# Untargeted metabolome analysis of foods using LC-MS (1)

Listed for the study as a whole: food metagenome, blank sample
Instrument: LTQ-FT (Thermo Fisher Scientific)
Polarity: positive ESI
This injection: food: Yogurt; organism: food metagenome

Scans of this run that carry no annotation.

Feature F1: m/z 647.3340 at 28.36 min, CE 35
big peaks (over 50%): 629.390 / 630.438
mid-size peaks (10 to 50%): 412.329 / 429.200 / 430.340 / 448.335 / 449.400 / 499.327 / 516.326 / 517.406

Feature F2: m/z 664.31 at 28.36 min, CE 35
big peaks (over 50%): 533.311 / 646.317
mid-size peaks (10 to 50%): 416.360 / 428.220 / 434.362 / 446.276 / 509.292 / 515.191 / 628.389 / 647.405

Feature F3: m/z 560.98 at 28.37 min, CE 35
big peaks (over 50%): 460.329 / 487.283 / 493.668 / 504.172 / 505.230 / 542.396 / 551.297
mid-size peaks (10 to 50%): 217.180 / 260.179 / 540.320

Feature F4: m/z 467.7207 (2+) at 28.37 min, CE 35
big peaks (over 50%): 788.425
mid-size peaks (10 to 50%): 148.035 / 318.149 / 450.305 / 459.083 / 617.310 / 618.304 / 770.416 / 787.452 / 789.508

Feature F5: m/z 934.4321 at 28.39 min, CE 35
big peaks (over 50%): 746.393 / 751.411 / 752.396 / 769.330 / 787.373
mid-size peaks (10 to 50%): 652.359 / 653.303 / 670.322 / 747.517 / 770.435

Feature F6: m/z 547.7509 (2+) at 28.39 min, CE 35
big peaks (over 50%): 449.260 / 529.987 / 646.387
mid-size peaks (10 to 50%): 464.504 / 473.329 / 538.858 / 647.467 / 844.421 / 945.409
small peaks (up to 10%): 516.982

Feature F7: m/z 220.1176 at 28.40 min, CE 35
big peaks (over 50%): 202.047
mid-size peaks (10 to 50%): 89.937 / 184.010
small peaks (up to 10%): 71.944 / 116.015 / 166.029 / 174.025

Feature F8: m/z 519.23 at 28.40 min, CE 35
big peaks (over 50%): 259.098 / 277.137 / 354.185
mid-size peaks (10 to 50%): 225.050 / 241.226 / 372.225 / 483.225 / 501.343
small peaks (up to 10%): 326.221 / 500.730

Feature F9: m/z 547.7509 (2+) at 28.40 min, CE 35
big peaks (over 50%): 449.245 / 530.040 / 646.429
mid-size peaks (10 to 50%): 450.337 / 464.440 / 538.875 / 647.419 / 844.412 / 845.646 / 945.578

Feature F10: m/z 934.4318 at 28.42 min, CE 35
big peaks (over 50%): 670.224 / 746.469 / 751.379 / 752.378 / 769.315 / 770.327 / 787.377
mid-size peaks (10 to 50%): 652.432 / 653.321 / 788.373

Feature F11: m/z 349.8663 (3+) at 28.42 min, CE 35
big peaks (over 50%): 409.477 / 475.032
small peaks (up to 10%): 155.105 / 203.130 / 230.992 / 334.059 / 400.692 / 410.338 / 446.367 / 466.303

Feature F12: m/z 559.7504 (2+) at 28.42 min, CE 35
big peaks (over 50%): 972.375
mid-size peaks (10 to 50%): 486.583 / 504.286 / 615.356 / 730.482 / 859.332 / 954.290 / 955.318 / 973.416
small peaks (up to 10%): 542.000

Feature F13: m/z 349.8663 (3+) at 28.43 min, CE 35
big peaks (over 50%): 409.474 / 475.082
small peaks (up to 10%): 155.022 / 203.068 / 231.028 / 334.093 / 400.551 / 410.432 / 475.959

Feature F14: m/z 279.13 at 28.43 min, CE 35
big peaks (over 50%): 115.910 / 262.169
mid-size peaks (10 to 50%): 135.998
small peaks (up to 10%): 121.058 / 129.094 / 147.062 / 181.051 / 220.019 / 234.085 / 261.130

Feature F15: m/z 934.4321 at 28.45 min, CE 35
big peaks (over 50%): 746.430 / 751.489 / 752.433 / 769.320 / 787.380
mid-size peaks (10 to 50%): 652.314 / 653.249 / 670.271 / 770.313 / 788.383

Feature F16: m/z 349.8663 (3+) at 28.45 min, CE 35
big peaks (over 50%): 409.512 / 475.008
small peaks (up to 10%): 155.125 / 203.160 / 230.998 / 334.073 / 400.383

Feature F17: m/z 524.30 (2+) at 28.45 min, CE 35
big peaks (over 50%): 409.538 / 480.032 / 661.526 / 817.577
mid-size peaks (10 to 50%): 230.993 / 475.031 / 515.508 / 701.497 / 818.566 / 829.460

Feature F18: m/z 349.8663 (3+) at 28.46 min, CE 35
big peaks (over 50%): 409.520 / 475.043
small peaks (up to 10%): 155.139 / 203.090 / 231.011 / 400.354 / 410.394 / 475.961 / 479.909

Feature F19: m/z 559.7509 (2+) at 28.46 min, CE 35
big peaks (over 50%): 972.412
mid-size peaks (10 to 50%): 486.542 / 504.194 / 542.127 / 615.339 / 730.377 / 859.387 / 954.503
small peaks (up to 10%): 701.061 / 955.434

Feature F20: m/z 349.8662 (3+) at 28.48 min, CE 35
big peaks (over 50%): 409.495 / 475.041
small peaks (up to 10%): 155.027 / 203.105 / 231.077 / 331.413 / 333.973 / 400.539

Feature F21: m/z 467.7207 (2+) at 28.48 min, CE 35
big peaks (over 50%): 617.294 / 787.346
mid-size peaks (10 to 50%): 318.188 / 449.753 / 458.708 / 599.419 / 688.428 / 746.506 / 751.409 / 769.316

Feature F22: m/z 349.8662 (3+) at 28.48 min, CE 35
big peaks (over 50%): 409.511 / 475.051
small peaks (up to 10%): 155.123 / 203.023 / 204.033 / 231.005 / 334.096 / 400.543 / 410.353 / 475.878

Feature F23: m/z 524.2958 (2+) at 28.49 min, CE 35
big peaks (over 50%): 409.462 / 480.097 / 661.559 / 817.504
mid-size peaks (10 to 50%): 231.059 / 474.980 / 515.489 / 701.500 / 818.666 / 829.433

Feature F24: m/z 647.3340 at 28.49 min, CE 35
big peaks (over 50%): 629.351
mid-size peaks (10 to 50%): 411.307 / 429.162 / 430.380 / 448.309 / 498.269 / 516.369 / 611.285
small peaks (up to 10%): 499.272 / 612.361

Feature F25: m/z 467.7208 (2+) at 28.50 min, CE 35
big peaks (over 50%): 617.369 / 787.390
mid-size peaks (10 to 50%): 318.226 / 447.207 / 449.810 / 458.840 / 599.387 / 688.379 / 769.412
small peaks (up to 10%): 751.360

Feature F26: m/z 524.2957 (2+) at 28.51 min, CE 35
big peaks (over 50%): 409.575 / 817.516
mid-size peaks (10 to 50%): 203.072 / 474.818 / 475.476 / 479.901 / 661.453 / 701.561 / 818.643 / 829.470

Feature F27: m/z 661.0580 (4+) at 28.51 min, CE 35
big peaks (over 50%): 648.091 / 792.290 / 825.904
mid-size peaks (10 to 50%): 619.820 / 652.431 / 796.057 / 798.000 / 831.676 / 832.340 / 1952.761

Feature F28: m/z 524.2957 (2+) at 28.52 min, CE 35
big peaks (over 50%): 409.494 / 817.565
mid-size peaks (10 to 50%): 474.822 / 475.611 / 480.093 / 661.443 / 701.520 / 818.577 / 829.411 / 830.522

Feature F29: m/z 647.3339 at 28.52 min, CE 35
big peaks (over 50%): 629.370
mid-size peaks (10 to 50%): 411.192 / 429.201 / 430.308 / 448.349 / 498.299 / 516.271 / 611.341
small peaks (up to 10%): 612.401 / 630.317

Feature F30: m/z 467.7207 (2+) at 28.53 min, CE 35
big peaks (over 50%): 617.289 / 787.367
mid-size peaks (10 to 50%): 147.928 / 318.158 / 449.769 / 458.843 / 599.298 / 746.385 / 751.452 / 769.339

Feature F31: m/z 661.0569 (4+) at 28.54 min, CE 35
big peaks (over 50%): 648.149 / 652.529 / 792.590 / 795.886 / 825.882 / 831.968 / 1981.797
mid-size peaks (10 to 50%): 619.804 / 798.073 / 1969.307

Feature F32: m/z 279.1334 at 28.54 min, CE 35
big peaks (over 50%): 262.060
mid-size peaks (10 to 50%): 115.940 / 136.042
small peaks (up to 10%): 113.839 / 147.037 / 204.798 / 234.189

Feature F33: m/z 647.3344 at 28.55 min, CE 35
big peaks (over 50%): 629.381
mid-size peaks (10 to 50%): 411.476 / 430.377 / 448.215 / 498.292 / 516.244 / 611.341
small peaks (up to 10%): 429.346 / 612.449 / 630.320

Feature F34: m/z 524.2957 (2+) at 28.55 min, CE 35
big peaks (over 50%): 409.430 / 480.050 / 661.435 / 817.492
mid-size peaks (10 to 50%): 231.011 / 359.200 / 474.895 / 515.632 / 818.499 / 829.521

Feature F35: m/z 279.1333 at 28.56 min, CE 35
big peaks (over 50%): 115.918 / 262.079
mid-size peaks (10 to 50%): 135.974
small peaks (up to 10%): 113.840 / 147.064 / 234.216

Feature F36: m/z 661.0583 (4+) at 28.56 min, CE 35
big peaks (over 50%): 826.067
mid-size peaks (10 to 50%): 620.162 / 648.366 / 652.506 / 792.052 / 795.638 / 798.336 / 831.708 / 832.485 / 1996.136

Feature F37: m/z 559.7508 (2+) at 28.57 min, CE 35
big peaks (over 50%): 972.467
mid-size peaks (10 to 50%): 486.776 / 504.322 / 541.993 / 615.386 / 730.436 / 859.363 / 954.466 / 973.396
small peaks (up to 10%): 955.459

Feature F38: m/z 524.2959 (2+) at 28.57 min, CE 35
big peaks (over 50%): 409.469 / 475.015 / 480.049 / 661.528 / 817.488 / 818.552
mid-size peaks (10 to 50%): 359.076 / 507.014 / 701.441 / 829.673

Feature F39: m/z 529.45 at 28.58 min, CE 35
big peaks (over 50%): 513.258 / 516.809 / 518.707
mid-size peaks (10 to 50%): 495.965 / 513.905 / 519.965
small peaks (up to 10%): 492.688 / 499.266 / 509.447 / 515.571

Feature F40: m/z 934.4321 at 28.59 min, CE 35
big peaks (over 50%): 670.333 / 746.396 / 751.399 / 769.320 / 787.355
mid-size peaks (10 to 50%): 599.314 / 652.348 / 653.356 / 752.349 / 916.506

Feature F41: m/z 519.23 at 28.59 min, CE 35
big peaks (over 50%): 259.085 / 277.126 / 354.193
mid-size peaks (10 to 50%): 225.057 / 240.955 / 372.210 / 483.096 / 501.155 / 509.769
small peaks (up to 10%): 147.951

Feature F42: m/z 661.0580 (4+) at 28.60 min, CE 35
big peaks (over 50%): 831.805 / 1986.870
mid-size peaks (10 to 50%): 619.853 / 647.992 / 652.523 / 791.990 / 798.227 / 825.818 / 1914.754 / 1955.180

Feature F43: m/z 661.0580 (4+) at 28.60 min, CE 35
big peaks (over 50%): 619.718 / 648.102 / 652.431 / 792.097 / 796.056 / 798.207 / 825.857 / 831.779
mid-size peaks (10 to 50%): 731.855 / 1956.953

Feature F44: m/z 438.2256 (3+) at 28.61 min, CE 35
big peaks (over 50%): 426.590
small peaks (up to 10%): 420.427 / 421.045 / 432.087 / 524.533 / 526.210 / 533.351 / 575.044 / 583.865 / 584.571

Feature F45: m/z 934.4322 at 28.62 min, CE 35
big peaks (over 50%): 746.465 / 751.393 / 769.404 / 787.430
mid-size peaks (10 to 50%): 599.330 / 652.282 / 653.362 / 670.312 / 752.424 / 916.410

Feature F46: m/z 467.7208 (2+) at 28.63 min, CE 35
big peaks (over 50%): 617.260 / 787.393
mid-size peaks (10 to 50%): 318.178 / 449.903 / 458.792 / 599.446 / 618.285 / 688.307 / 769.285 / 788.411

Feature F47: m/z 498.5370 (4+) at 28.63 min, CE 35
big peaks (over 50%): 620.662
mid-size peaks (10 to 50%): 582.977
small peaks (up to 10%): 437.493 / 465.101 / 465.767 / 549.947 / 1961.684 / 1974.562 / 1981.084 / 1989.915

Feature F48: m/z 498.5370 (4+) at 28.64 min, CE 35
big peaks (over 50%): 620.792
mid-size peaks (10 to 50%): 583.082
small peaks (up to 10%): 437.274 / 465.893 / 489.745 / 549.930 / 611.207 / 1960.922 / 1965.620 / 1970.647

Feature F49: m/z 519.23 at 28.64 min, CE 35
big peaks (over 50%): 259.140 / 277.082 / 354.171 / 501.205
mid-size peaks (10 to 50%): 225.022 / 241.114 / 372.150 / 470.003 / 483.258
small peaks (up to 10%): 465.093

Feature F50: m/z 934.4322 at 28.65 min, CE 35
big peaks (over 50%): 670.300 / 746.450 / 751.374 / 769.369 / 787.406
mid-size peaks (10 to 50%): 599.352 / 652.381 / 653.368 / 752.378 / 916.519

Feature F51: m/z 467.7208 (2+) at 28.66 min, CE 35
big peaks (over 50%): 617.302 / 787.358
mid-size peaks (10 to 50%): 148.057 / 318.107 / 449.924 / 458.770 / 746.454 / 769.310 / 788.430
small peaks (up to 10%): 688.388

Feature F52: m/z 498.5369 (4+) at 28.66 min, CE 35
big peaks (over 50%): 620.737
mid-size peaks (10 to 50%): 583.072
small peaks (up to 10%): 412.663 / 437.431 / 465.726 / 549.899 / 550.571 / 1962.513 / 1964.524 / 1980.744

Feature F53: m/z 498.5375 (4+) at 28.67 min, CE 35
big peaks (over 50%): 620.699
mid-size peaks (10 to 50%): 583.007
small peaks (up to 10%): 437.384 / 465.662 / 549.939 / 611.312 / 621.449 / 1943.964 / 1957.733 / 1972.642

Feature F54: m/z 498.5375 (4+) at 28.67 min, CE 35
big peaks (over 50%): 620.796
mid-size peaks (10 to 50%): 583.161 / 1989.196
small peaks (up to 10%): 437.480 / 465.794 / 549.902 / 550.659 / 1882.082 / 1918.279 / 1976.131

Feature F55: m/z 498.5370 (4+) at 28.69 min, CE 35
big peaks (over 50%): 620.756
mid-size peaks (10 to 50%): 583.046
small peaks (up to 10%): 430.434 / 437.456 / 465.722 / 550.070 / 1881.682 / 1966.225 / 1989.330 / 1993.615

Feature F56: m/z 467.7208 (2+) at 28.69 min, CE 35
big peaks (over 50%): 617.318 / 787.353
mid-size peaks (10 to 50%): 318.163 / 449.974 / 458.956 / 688.357 / 769.320 / 788.399
small peaks (up to 10%): 599.310 / 618.378

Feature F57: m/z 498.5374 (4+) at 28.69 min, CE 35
big peaks (over 50%): 582.987 / 620.662
small peaks (up to 10%): 437.505 / 465.851 / 550.030 / 1863.836 / 1981.659 / 1985.740 / 1986.493 / 1992.939

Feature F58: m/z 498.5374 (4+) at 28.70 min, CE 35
big peaks (over 50%): 582.988 / 620.698
mid-size peaks (10 to 50%): 465.756 / 583.673 / 621.336
small peaks (up to 10%): 246.153 / 437.352 / 550.020 / 611.454 / 1987.748

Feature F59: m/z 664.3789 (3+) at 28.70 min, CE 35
big peaks (over 50%): 620.778
mid-size peaks (10 to 50%): 583.122 / 647.240 / 653.180 / 873.862 / 930.336 / 1993.277
small peaks (up to 10%): 614.715 / 646.341 / 1950.891

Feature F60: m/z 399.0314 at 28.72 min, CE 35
big peaks (over 50%): 380.491
mid-size peaks (10 to 50%): 373.338
small peaks (up to 10%): 133.088 / 332.450 / 345.004 / 348.487 / 352.876 / 372.466 / 381.457
